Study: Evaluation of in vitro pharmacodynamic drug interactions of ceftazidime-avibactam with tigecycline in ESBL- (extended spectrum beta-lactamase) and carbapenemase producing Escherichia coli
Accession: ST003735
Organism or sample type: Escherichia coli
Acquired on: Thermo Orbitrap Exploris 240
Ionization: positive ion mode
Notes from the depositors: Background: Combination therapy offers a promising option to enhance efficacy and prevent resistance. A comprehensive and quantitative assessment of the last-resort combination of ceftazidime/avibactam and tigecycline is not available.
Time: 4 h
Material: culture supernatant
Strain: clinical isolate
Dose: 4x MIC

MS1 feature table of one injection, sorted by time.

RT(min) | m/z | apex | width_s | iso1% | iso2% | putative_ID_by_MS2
8.89 | 122.081 | 3.3e7 | 13 | - | - |
8.91 | 205.118 | 1.9e7 | 7 | 8 | - |
8.92 | 104.070 | 1.4e7 | 3 | - | - | C4H10NO2+
8.94 | 122.081 | 2.4e8 | 3 | 14 | - |
8.94 | 261.144 | 1.0e8 | 6 | - | - | C11H21N2O5+
8.94 | 283.126 | 1.3e7 | 6 | 11 | - | C11H20N2NaO5+
8.95 | 90.055 | 3.9e7 | 5 | 4 | - |
8.97 | 104.070 | 6.8e7 | 3 | - | - | C4H10NO2+
8.98 | 104.070 | 9.4e7 | 3 | - | - | C4H10NO2+
9.01 | 381.247 | 7.5e6 | 7 | 15 | - |
9.03 | 104.070 | 1.3e8 | 4 | 4 | - | C4H10NO2+
9.03 | 359.265 | 1.1e8 | 11 | 17 | - |
9.03 | 385.255 | 6.6e6 | 12 | - | - | C17H33N6O4+
9.05 | 122.081 | 1.4e9 | 4 | 4 | 1 |
9.05 | 261.144 | 1.2e8 | 5 | 12 | 1 | C11H21N2O5+
9.05 | 283.126 | 9.0e6 | 6 | 13 | - | C11H20N2NaO5+
9.08 | 104.070 | 1.1e8 | 6 | 5 | - | C4H10NO2+
9.08 | 217.118 | 6.2e7 | 9 | - | - | C9H17N2O4+
9.08 | 122.084 | 9.5e6 | 10 | - | - |
9.09 | 120.065 | 5.7e7 | 6 | 4 | - | C4H10NO3+
9.09 | 315.166 | 7.9e6 | 8 | 19 | - | C13H23N4O5+
9.09 | 344.181 | 7.1e6 | 6 | 17 | - |
9.11 | 123.084 | 3.7e7 | 6 | - | - |
9.11 | 362.192 | 6.4e6 | 17 | 17 | - |
9.12 | 74.060 | 1.8e7 | 7 | - | - |
9.12 | 218.121 | 8.9e6 | 6 | 6 | - |
9.14 | 120.065 | 5.6e7 | 6 | 5 | - | C4H10NO3+
9.14 | 123.084 | 3.0e7 | 6 | - | - |
9.14 | 102.055 | 1.5e7 | 6 | 4 | - |
9.18 | 104.070 | 3.4e7 | 7 | - | - | C4H10NO2+
9.20 | 261.144 | 1.1e8 | 6 | 11 | 1 | C11H21N2O5+
9.20 | 116.070 | 3.3e7 | 7 | - | - | C5H10NO2+
9.21 | 265.121 | 1.3e7 | 11 | 12 | - |
9.21 | 86.096 | 7.4e6 | 21 | - | - | C5H12N+
9.21 | 102.055 | 6.3e6 | 4 | - | - |
9.23 | 132.065 | 6.4e6 | 9 | 7 | - |
9.29 | 116.070 | 3.2e7 | 14 | - | - | C5H10NO2+
9.29 | 230.113 | 1.1e7 | 7 | 9 | - | C9H16N3O4+
9.31 | 122.081 | 1.4e8 | 10 | - | - |
9.34 | 366.213 | 2.2e7 | 8 | 18 | 2 |
9.35 | 366.169 | 9.3e6 | 13 | 15 | 5 | C14H28N3O6S+
9.37 | 173.092 | 2.2e7 | 4 | - | - | C7H13N2O3+
9.37 | 132.102 | 1.1e7 | 106 | - | - | C6H14NO2+
9.38 | 216.134 | 3.3e7 | 9 | 9 | 1 | C9H18N3O3+
9.38 | 387.271 | 1.0e7 | 11 | 17 | 2 |
9.41 | 267.108 | 2.8e7 | 9 | 12 | 1 |
9.43 | 173.092 | 3.0e7 | 4 | - | - |
9.43 | 120.065 | 1.0e7 | 9 | - | - |
9.45 | 286.150 | 5.9e7 | 7 | 11 | 1 | C11H20N5O4+
9.45 | 166.053 | 1.2e7 | 9 | 5 | 5 |
9.45 | 451.266 | 9.2e6 | 9 | 23 | 4 |
9.49 | 173.092 | 4.4e7 | 5 | 7 | 1 |
9.49 | 70.065 | 6.8e6 | 90 | - | - |
9.52 | 357.249 | 8.0e6 | 10 | 21 | - | C17H33N4O4+
9.54 | 229.118 | 1.6e7 | 6 | 11 | - | C10H17N2O4+
9.57 | 116.070 | 3.1e7 | 10 | - | - |
9.57 | 86.096 | 6.3e6 | 10 | - | - | C5H12N+
9.64 | 122.081 | 6.0e7 | 4 | - | - |
9.66 | 279.100 | 3.9e7 | 9 | 10 | 4 |
9.68 | 263.106 | 2.9e7 | 8 | 10 | 4 | C10H19N2O4S+
9.68 | 227.655 | 1.3e7 | 12 | 22 | - |
9.71 | 454.302 | 4.5e7 | 9 | 22 | 3 | C22H40N5O5+
9.74 | 122.081 | 5.8e7 | 5 | - | - |
9.74 | 116.070 | 3.0e7 | 7 | - | - |
9.75 | 258.144 | 1.1e8 | 7 | 12 | - | C11H20N3O4+
9.77 | 287.117 | 2.1e7 | 7 | 12 | 4 | C11H19N4O3S+
9.80 | 370.208 | 1.5e7 | 8 | 18 | 2 |
9.81 | 387.271 | 1.1e8 | 8 | 16 | 2 |
9.81 | 193.131 | 1.9e7 | 6 | 19 | - |
9.81 | 398.203 | 7.4e6 | 10 | 22 | 3 |
9.81 | 76.039 | 6.7e6 | 7 | - | - |
9.83 | 385.255 | 6.0e7 | 8 | 16 | 2 | C17H33N6O4+
9.83 | 122.081 | 5.4e7 | 5 | - | - |
9.83 | 340.197 | 1.4e7 | 9 | 18 | 2 | C15H26N5O4+
9.91 | 286.150 | 9.2e7 | 7 | 11 | 1 | C11H20N5O4+
9.91 | 359.265 | 1.5e7 | 12 | 18 | 2 |
9.91 | 348.176 | 1.2e7 | 8 | 16 | 2 | C14H26N3O7+
9.91 | 86.096 | 6.6e6 | 28 | - | - | C5H12N+
9.97 | 122.081 | 5.5e7 | 12 | - | - |
9.97 | 116.070 | 3.0e7 | 8 | - | - |
9.97 | 371.240 | 1.2e7 | 9 | 17 | 2 |
10.03 | 116.070 | 2.9e7 | 4 | - | - |
10.06 | 247.129 | 1.7e8 | 7 | 11 | 1 | Val-Glu, C10H18N2O5 [M+H]+
10.11 | 122.081 | 4.3e7 | 11 | - | - |
10.11 | 116.070 | 2.8e7 | 7 | - | - |
10.12 | 255.145 | 3.3e7 | 11 | 10 | 2 | C11H19N4O3+
10.15 | 203.102 | 6.7e6 | 8 | 8 | - | C8H15N2O4+
10.18 | 357.249 | 6.1e7 | 9 | 17 | 2 |
10.25 | 244.129 | 7.2e6 | 7 | 11 | - | C10H18N3O4+
10.29 | 122.081 | 4.1e7 | 16 | - | - |
10.31 | 269.160 | 2.1e8 | 14 | 12 | - |
10.31 | 311.123 | 1.8e7 | 7 | 15 | 1 |
10.34 | 245.113 | 2.4e8 | 7 | 11 | 1 | C10H17N2O5+
10.34 | 258.144 | 5.1e7 | 9 | 11 | 1 |
10.35 | 334.160 | 7.7e6 | 7 | 14 | 2 | C13H24N3O7+
10.37 | 398.203 | 4.1e7 | 13 | 18 | 2 |
10.37 | 460.312 | 6.6e6 | 8 | 24 | 4 | C21H42N5O6+
10.39 | 116.070 | 2.8e7 | 6 | - | - |
10.39 | 340.197 | 1.1e7 | 8 | 18 | 2 | C15H26N5O4+
10.42 | 86.096 | 6.1e6 | 17 | - | - | C5H12N+
10.43 | 322.187 | 7.8e7 | 7 | 15 | 1 |
10.45 | 454.302 | 9.1e6 | 22 | - | - | C22H40N5O5+
10.51 | 116.070 | 2.5e7 | 4 | - | - |
10.54 | 122.081 | 3.6e7 | 4 | - | - |
10.54 | 326.182 | 1.1e7 | 9 | 15 | - |
10.60 | 122.081 | 4.1e7 | 8 | - | - |
10.60 | 116.070 | 2.8e7 | 19 | - | - |
10.68 | 186.123 | 6.1e6 | 4 | - | - |
10.69 | 288.203 | 2.3e8 | 24 | - | - | C12H26N5O3+
10.69 | 322.187 | 7.6e7 | 10 | 15 | 1 |
10.69 | 331.233 | 1.6e7 | 16 | 17 | 1 | C15H31N4O4+
10.74 | 289.206 | 2.8e7 | 24 | 4 | - |
10.77 | 437.250 | 1.6e7 | 13 | 21 | 3 |
10.82 | 371.240 | 5.9e7 | 8 | 16 | 1 |
10.82 | 186.123 | 1.7e7 | 9 | 21 | - |
10.86 | 373.255 | 3.0e7 | 6 | 18 | 2 |
10.89 | 130.050 | 7.0e7 | 3 | - | - | C5H8NO3+
10.89 | 84.044 | 2.3e7 | 3 | 5 | - | C4H6NO+
10.94 | 102.055 | 2.5e7 | 6 | 4 | - |
10.94 | 345.224 | 7.5e6 | 6 | 17 | - | C14H29N6O4+
10.95 | 148.060 | 3.8e8 | 8 | 6 | 1 | glutamic acid, C5H9NO4 [M+H]+
10.95 | 84.044 | 3.5e7 | 6 | - | - | C4H6NO+
10.95 | 131.053 | 6.1e6 | 6 | 12 | - |
10.97 | 294.181 | 8.9e7 | 10 | 15 | 1 | C15H24N3O3+
10.97 | 102.055 | 2.8e7 | 6 | - | - |
10.99 | 130.050 | 9.5e7 | 4 | 0 | 1 | C5H8NO3+
11.00 | 260.196 | 3.4e8 | 6 | 13 | - | H-Lys-Leu-OH, C12H25N3O3 [M+H]+
11.00 | 132.102 | 8.8e6 | 4 | - | - | C6H14NO2+
11.02 | 122.081 | 2.6e7 | 5 | - | - |
11.02 | 287.117 | 1.1e7 | 16 | - | - |
11.03 | 116.070 | 2.6e7 | 6 | - | - |
11.06 | 345.249 | 7.9e6 | 6 | 16 | - | C16H33N4O4+
11.14 | 116.070 | 2.4e7 | 12 | - | - |
11.14 | 370.208 | 1.2e7 | 8 | 16 | 2 |
11.17 | 116.070 | 2.2e7 | 6 | - | - |
11.25 | 288.202 | 1.8e8 | 8 | 13 | 1 |
11.28 | 122.081 | 2.6e7 | 6 | - | - |
11.33 | 389.250 | 2.1e7 | 7 | 15 | 2 |
11.34 | 116.070 | 2.3e7 | 13 | - | - |
11.37 | 361.244 | 2.2e7 | 10 | 16 | 2 | C16H33N4O5+
11.42 | 219.097 | 3.2e7 | 6 | 8 | 1 |
11.43 | 122.081 | 2.5e7 | 6 | - | - |
11.43 | 116.070 | 2.3e7 | 8 | - | - |
11.45 | 255.145 | 3.9e7 | 9 | 11 | - |
11.54 | 116.070 | 2.4e7 | 6 | - | - |
11.57 | 260.196 | 2.9e8 | 11 | 13 | 1 |
11.60 | 122.081 | 2.7e7 | 19 | - | - |
11.60 | 116.070 | 2.5e7 | 8 | - | - |
11.63 | 274.187 | 7.9e6 | 7 | 12 | 1 |
11.65 | 249.108 | 1.7e8 | 6 | 10 | 1 |
11.65 | 317.218 | 9.6e6 | 12 | 14 | 1 | C14H29N4O4+
11.66 | 231.097 | 9.5e6 | 6 | 10 | - | C9H15N2O5+
11.66 | 423.223 | 7.1e6 | 6 | 19 | 3 |
11.70 | 389.250 | 1.5e7 | 7 | 16 | 2 |
11.73 | 319.140 | 8.9e6 | 8 | 16 | - |
11.74 | 345.224 | 4.3e7 | 5 | 14 | 3 | C14H29N6O4+
11.77 | 156.076 | 6.0e7 | 4 | 6 | - |
11.80 | 134.045 | 2.0e7 | 6 | 5 | 1 |
11.80 | 110.071 | 1.3e7 | 5 | - | - | C5H8N3+
11.80 | 451.229 | 9.8e6 | 7 | 24 | 3 |
11.85 | 331.208 | 6.4e6 | 7 | 16 | - |
11.86 | 122.081 | 2.6e7 | 8 | - | - |
11.89 | 389.239 | 3.5e7 | 7 | 18 | 2 |
11.91 | 110.071 | 1.5e7 | 10 | 6 | - | C5H8N3+
11.93 | 156.076 | 1.8e8 | 12 | 7 | - |
11.93 | 274.187 | 1.3e8 | 9 | 11 | - | C11H24N5O3+
11.94 | 162.097 | 7.3e6 | 13 | - | - |
11.96 | 253.129 | 6.0e7 | 9 | 11 | - | C11H17N4O3+
11.96 | 417.245 | 1.8e7 | 7 | 19 | 2 |
11.99 | 122.081 | 2.4e7 | 8 | - | - |
11.99 | 116.070 | 2.2e7 | 16 | - | - |
12.03 | 246.181 | 2.8e8 | 7 | 12 | - | C11H24N3O3+
12.03 | 266.161 | 9.4e6 | 10 | 13 | 8 | C12H20N5O2+
12.03 | 229.154 | 7.8e6 | 12 | 12 | - |
12.09 | 288.203 | 1.3e7 | 7 | 13 | - | C12H26N5O3+
12.09 | 437.250 | 8.4e6 | 6 | 21 | 2 |
12.11 | 278.153 | 2.3e7 | 6 | 11 | 4 |
12.13 | 122.081 | 2.4e7 | 5 | - | - |
12.16 | 272.171 | 2.0e7 | 6 | 11 | - | C11H22N5O3+
12.16 | 472.276 | 6.8e6 | 11 | 23 | 3 | C21H38N5O7+
12.19 | 116.070 | 2.1e7 | 4 | - | - |
12.19 | 122.081 | 2.1e7 | 4 | - | - |
12.20 | 347.228 | 6.7e6 | 9 | 17 | - | C15H31N4O5+
12.22 | 260.197 | 1.8e7 | 7 | 11 | 1 | H-Lys-Leu-OH, C12H25N3O3 [M+H]+
12.26 | 122.081 | 2.4e7 | 12 | - | - |
12.29 | 274.187 | 3.3e8 | 8 | 12 | - |
12.29 | 235.092 | 3.6e7 | 6 | 8 | 1 |
12.31 | 132.102 | 1.0e7 | 98 | - | - | C6H14NO2+
12.39 | 122.081 | 2.2e7 | 6 | - | - |
12.45 | 266.161 | 6.0e7 | 10 | 12 | 1 | C12H20N5O2+
12.45 | 244.165 | 2.7e7 | 6 | 11 | - | C11H22N3O3+
12.45 | 277.103 | 1.9e7 | 6 | 10 | 1 |
12.45 | 259.092 | 1.7e7 | 6 | 10 | 1 | C10H15N2O6+
12.46 | 338.182 | 3.3e7 | 6 | 14 | 1 |
12.46 | 116.070 | 2.3e7 | 15 | - | - |
12.51 | 272.171 | 1.0e8 | 6 | 11 | - | C11H22N5O3+
12.52 | 389.239 | 3.3e7 | 7 | 17 | 2 |
12.52 | 136.589 | 8.0e6 | 6 | - | - |
12.55 | 246.181 | 2.0e8 | 7 | 11 | - | C11H24N3O3+
12.60 | 116.070 | 2.3e7 | 8 | - | - |
12.60 | 122.081 | 2.2e7 | 4 | - | - |
12.65 | 306.082 | 1.6e7 | 6 | 11 | 2 | C11H16NO9+
12.69 | 213.134 | 1.0e7 | 9 | 18 | - |
12.72 | 310.176 | 2.6e7 | 6 | 16 | 1 |
12.72 | 122.081 | 2.1e7 | 10 | - | - |
12.77 | 263.087 | 1.5e7 | 6 | 10 | 1 | C9H15N2O7+
12.79 | 244.165 | 1.9e8 | 6 | 12 | - | C11H22N3O3+
12.82 | 132.102 | 8.7e6 | 17 | - | - | C6H14NO2+
12.94 | 116.070 | 2.0e7 | 6 | - | - |
12.94 | 274.187 | 1.0e7 | 4 | 11 | - |
12.97 | 122.081 | 2.1e7 | 14 | - | - |
12.99 | 132.102 | 8.4e6 | 6 | - | - | C6H14NO2+
13.00 | 116.070 | 2.2e7 | 9 | - | - |
13.02 | 176.122 | 3.0e7 | 6 | 3 | - |
13.02 | 181.139 | 1.4e7 | 7 | - | - |
13.02 | 158.092 | 1.0e7 | 6 | 5 | - | C6H12N3O2+
13.02 | 349.230 | 8.6e6 | 6 | 16 | - | C12H29N8O4+
13.02 | 176.116 | 6.4e6 | 6 | 7 | - |
13.03 | 175.119 | 4.3e8 | 6 | 0 | - |
13.05 | 338.182 | 1.2e7 | 10 | 15 | 1 |
13.05 | 333.213 | 7.1e6 | 11 | 15 | - |
13.09 | 188.175 | 4.1e7 | 7 | 0 | - | N8-Acetylspermidine, C9H21N3O [M+H]+
13.12 | 116.070 | 2.1e7 | 7 | - | - |
13.12 | 122.081 | 2.0e7 | 4 | - | - |
13.14 | 132.102 | 8.5e6 | 14 | - | - | C6H14NO2+
13.16 | 246.181 | 2.0e7 | 6 | 11 | - | C11H24N3O3+
13.16 | 122.081 | 2.0e7 | 5 | - | - |
13.16 | 257.124 | 1.3e7 | 7 | 10 | - |
13.17 | 310.176 | 7.4e7 | 6 | 15 | 1 |
13.22 | 131.129 | 1.2e7 | 7 | 5 | - | C5H14N4 [M+H]+
13.23 | 257.197 | 6.2e7 | 4 | 11 | - |
13.23 | 116.070 | 2.1e7 | 6 | - | - |
13.25 | 147.113 | 5.3e8 | 6 | 0 | - |
13.25 | 130.086 | 1.6e8 | 4 | 10 | 1 |
13.25 | 84.081 | 2.7e7 | 3 | 8 | - |
13.28 | 130.086 | 2.3e8 | 5 | 7 | - |
13.28 | 129.102 | 1.4e7 | 8 | 5 | - |
13.28 | 153.133 | 6.1e6 | 8 | - | - |
13.30 | 130.086 | 2.1e8 | 8 | 7 | - |
13.31 | 147.112 | 5.7e8 | 6 | 7 | - |
13.31 | 132.102 | 7.7e6 | 6 | - | - | C6H14NO2+
13.33 | 130.086 | 1.7e8 | 4 | 4 | - |
13.33 | 86.096 | 1.7e7 | 3 | - | - |
13.37 | 130.086 | 1.1e8 | 5 | 6 | - |
13.37 | 86.096 | 4.6e7 | 4 | 6 | - | C5H12N+
13.37 | 116.070 | 2.0e7 | 6 | - | - |
13.39 | 103.123 | 1.1e7 | 7 | 6 | - | C5H14N2 [M+H]+
13.45 | 116.071 | 1.9e7 | 7 | - | - |
13.45 | 84.081 | 7.4e6 | 4 | - | - | C5H10N+
13.48 | 116.070 | 2.0e7 | 10 | - | - |
13.51 | 303.177 | 3.6e7 | 7 | 11 | 1 | C11H23N6O4+
13.51 | 285.119 | 2.1e7 | 7 | 12 | 1 | C11H17N4O5+
13.54 | 122.081 | 2.0e7 | 6 | - | - |
13.60 | 122.081 | 2.1e7 | 9 | - | - |
13.67 | 246.156 | 4.1e7 | 7 | 9 | - | C9H20N5O3+
13.67 | 116.070 | 2.4e7 | 4 | - | - |
13.71 | 116.070 | 3.7e7 | 5 | 5 | - |
13.73 | 133.097 | 1.9e7 | 7 | 5 | 1 |
13.73 | 115.086 | 6.9e6 | 7 | 4 | - | C5H11N2O+
13.73 | 70.065 | 6.2e6 | 34 | 5 | - |
13.74 | 116.070 | 3.4e7 | 4 | 6 | - |
13.74 | 122.081 | 1.9e7 | 14 | - | - |
13.77 | 257.197 | 6.1e7 | 7 | 12 | - |
13.77 | 116.070 | 3.1e7 | 6 | - | - |
13.82 | 275.171 | 6.1e6 | 6 | 15 | - | C11H23N4O4+
13.85 | 218.150 | 4.5e7 | 4 | - | - | C9H20N3O3+
13.87 | 276.166 | 5.2e7 | 10 | 10 | 1 | C10H22N5O4+
13.88 | 116.070 | 2.1e7 | 4 | - | - |
13.91 | 218.150 | 7.3e7 | 9 | 9 | 1 | C9H20N3O3+
13.94 | 116.070 | 2.2e7 | 10 | - | - |
13.96 | 246.156 | 9.8e6 | 7 | 10 | 2 | C9H20N5O3+
13.99 | 130.086 | 9.6e6 | 5 | - | - | C6H12NO2+
14.05 | 232.140 | 1.5e7 | 6 | 8 | 1 |
14.07 | 122.081 | 1.9e7 | 13 | - | - |
14.10 | 248.160 | 4.8e7 | 14 | 11 | 1 | C10H22N3O4+
14.22 | 262.151 | 7.6e6 | 6 | 10 | - |
14.24 | 116.070 | 2.0e7 | 15 | - | - |
14.28 | 204.134 | 1.3e7 | 6 | 8 | 1 | C8H18N3O3+
14.35 | 276.155 | 1.3e7 | 6 | 11 | 1 | C11H22N3O5+
14.42 | 122.081 | 1.7e7 | 5 | - | - |
14.42 | 234.145 | 1.1e7 | 6 | 9 | - |
14.44 | 262.151 | 2.0e7 | 6 | 9 | 1 |
14.44 | 72.081 | 9.3e6 | 5 | 6 | - |
14.47 | 397.255 | 1.1e8 | 11 | 18 | 2 |
14.52 | 116.070 | 1.9e7 | 6 | - | - |
14.53 | 72.081 | 2.9e7 | 8 | 4 | - |
14.58 | 276.155 | 9.8e7 | 6 | 11 | 1 |
14.58 | 304.161 | 7.0e7 | 6 | 12 | 1 |
14.64 | 122.081 | 2.0e7 | 15 | - | - |
14.64 | 132.102 | 8.4e6 | 32 | - | - | C6H14NO2+
14.66 | 234.145 | 6.0e7 | 6 | 9 | 1 |
14.72 | 72.081 | 6.1e6 | 19 | - | - |
14.79 | 132.102 | 8.3e6 | 6 | - | - | C6H14NO2+
14.81 | 116.070 | 2.0e7 | 7 | - | - |
14.82 | 122.081 | 1.9e7 | 13 | - | - |
14.87 | 262.151 | 1.3e7 | 6 | 9 | 1 |
14.89 | 234.145 | 4.4e7 | 6 | 9 | 1 |
15.01 | 132.102 | 7.9e6 | 22 | - | - | C6H14NO2+
15.02 | 116.070 | 1.9e7 | 4 | 6 | - |
15.02 | 232.140 | 1.7e7 | 5 | 8 | - |
15.07 | 122.081 | 1.7e7 | 9 | - | - |
15.10 | 116.070 | 1.9e7 | 14 | - | - |
15.10 | 255.155 | 1.3e7 | 7 | 9 | 1 | C9H23N2O6+
15.12 | 204.134 | 1.5e7 | 6 | 8 | 1 |
15.13 | 276.155 | 6.2e6 | 6 | 11 | - |
15.18 | 122.081 | 1.7e7 | 12 | - | - |
15.22 | 388.292 | 8.3e6 | 8 | 18 | 2 |
15.27 | 397.255 | 1.8e7 | 8 | 17 | 2 |
15.29 | 132.102 | 7.7e6 | 7 | - | - | C6H14NO2+
15.30 | 116.070 | 1.9e7 | 14 | - | - |
15.35 | 132.102 | 7.9e6 | 6 | - | - | C6H14NO2+
15.41 | 122.081 | 1.6e7 | 5 | - | - |
15.64 | 116.070 | 2.0e7 | 4 | - | - |
15.66 | 122.081 | 1.8e7 | 15 | - | - |
15.70 | 116.070 | 2.1e7 | 7 | 5 | - |
15.73 | 388.291 | 5.5e7 | 8 | 18 | 2 |
15.73 | 194.649 | 6.1e6 | 8 | 20 | - |
15.85 | 116.070 | 2.0e7 | 8 | - | - |
15.85 | 122.081 | 1.9e7 | 13 | - | - |
15.96 | 374.276 | 1.1e8 | 7 | 17 | 2 |
15.98 | 187.641 | 8.8e6 | 7 | 20 | - |
16.01 | 132.102 | 8.4e6 | 36 | - | - | C6H14NO2+
16.04 | 116.070 | 1.9e7 | 8 | - | - |
16.05 | 517.334 | 8.1e6 | 7 | 24 | 4 | C23H45N6O7+
16.05 | 259.171 | 6.5e6 | 6 | 29 | - |
16.18 | 116.070 | 2.0e7 | 8 | - | - |
16.30 | 116.070 | 1.9e7 | 4 | 6 | - |
16.32 | 132.102 | 8.2e6 | 11 | - | - | C6H14NO2+
16.44 | 116.070 | 1.9e7 | 4 | - | - |
16.47 | 116.070 | 2.0e7 | 4 | - | - |
16.55 | 132.102 | 8.1e6 | 21 | - | - | C6H14NO2+
16.58 | 284.171 | 4.7e7 | 7 | 12 | 1 | C12H22N5O3+
16.59 | 122.081 | 1.8e7 | 8 | - | - |
16.64 | 116.070 | 1.8e7 | 5 | - | - |
16.64 | 122.081 | 1.5e7 | 5 | - | - |
16.70 | 122.081 | 1.6e7 | 6 | - | - |
16.70 | 151.035 | 1.2e7 | 13 | 5 | 15 |
16.82 | 116.070 | 1.9e7 | 6 | - | - |
16.90 | 116.070 | 1.8e7 | 8 | - | - |
16.95 | 122.081 | 1.6e7 | 10 | - | - |
16.96 | 116.070 | 2.0e7 | 11 | - | - |
16.99 | 312.177 | 1.3e7 | 7 | 12 | - |
17.03 | 284.171 | 9.7e7 | 8 | 13 | 1 | C12H22N5O3+
17.06 | 132.102 | 8.2e6 | 10 | - | - | C6H14NO2+
17.09 | 122.081 | 1.4e7 | 5 | - | - |
17.13 | 122.081 | 1.7e7 | 8 | - | - |
17.16 | 116.070 | 1.7e7 | 5 | - | - |
17.27 | 122.081 | 1.5e7 | 7 | - | - |
17.33 | 132.102 | 7.7e6 | 17 | - | - | C6H14NO2+
17.40 | 116.070 | 2.0e7 | 12 | - | - |
17.41 | 122.081 | 1.7e7 | 13 | - | - |
17.41 | 132.102 | 8.5e6 | 9 | - | - | C6H14NO2+
17.47 | 116.070 | 1.7e7 | 6 | - | - |
17.58 | 132.102 | 8.1e6 | 19 | - | - | C6H14NO2+
17.60 | 122.081 | 1.6e7 | 7 | - | - |
17.63 | 116.070 | 1.9e7 | 9 | - | - |
17.81 | 116.070 | 1.8e7 | 5 | - | - |
17.81 | 122.081 | 1.5e7 | 4 | - | - |
17.84 | 116.070 | 1.8e7 | 6 | - | - |
17.92 | 116.070 | 1.8e7 | 10 | - | - |
17.92 | 122.081 | 1.5e7 | 5 | - | - |
17.93 | 132.102 | 6.8e6 | 7 | - | - |
18.01 | 122.081 | 1.5e7 | 7 | - | - |
18.15 | 122.081 | 1.4e7 | 9 | - | - |
18.21 | 116.070 | 1.8e7 | 12 | - | - |
18.30 | 122.081 | 1.4e7 | 11 | - | - |
18.30 | 132.102 | 6.8e6 | 15 | - | - | C6H14NO2+
18.44 | 122.081 | 1.3e7 | 4 | - | - |
18.49 | 122.081 | 1.3e7 | 5 | - | - |
18.57 | 116.070 | 1.8e7 | 15 | - | - |
18.57 | 122.081 | 1.3e7 | 6 | - | - |
18.58 | 132.102 | 6.3e6 | 13 | - | - |
18.72 | 116.070 | 1.9e7 | 6 | - | - |
18.72 | 122.081 | 1.3e7 | 12 | 0 | - |
18.80 | 122.081 | 1.2e7 | 4 | - | - |
18.86 | 122.081 | 1.2e7 | 5 | - | - |
18.92 | 116.070 | 1.9e7 | 22 | - | - |
19.07 | 122.081 | 1.2e7 | 6 | - | - |
19.07 | 132.102 | 6.1e6 | 10 | - | - |
19.14 | 116.070 | 1.8e7 | 11 | 6 | - |
19.15 | 122.081 | 1.3e7 | 11 | - | - |
19.29 | 122.081 | 1.2e7 | 10 | - | - |
19.32 | 116.070 | 1.9e7 | 8 | - | - |
19.41 | 116.070 | 1.8e7 | 12 | - | - |
19.50 | 122.081 | 1.2e7 | 16 | - | - |
19.57 | 116.071 | 1.8e7 | 6 | 5 | - |
19.80 | 122.081 | 1.1e7 | 8 | - | - |
19.86 | 116.070 | 1.8e7 | 4 | 5 | - |
19.92 | 116.070 | 1.8e7 | 4 | - | - |
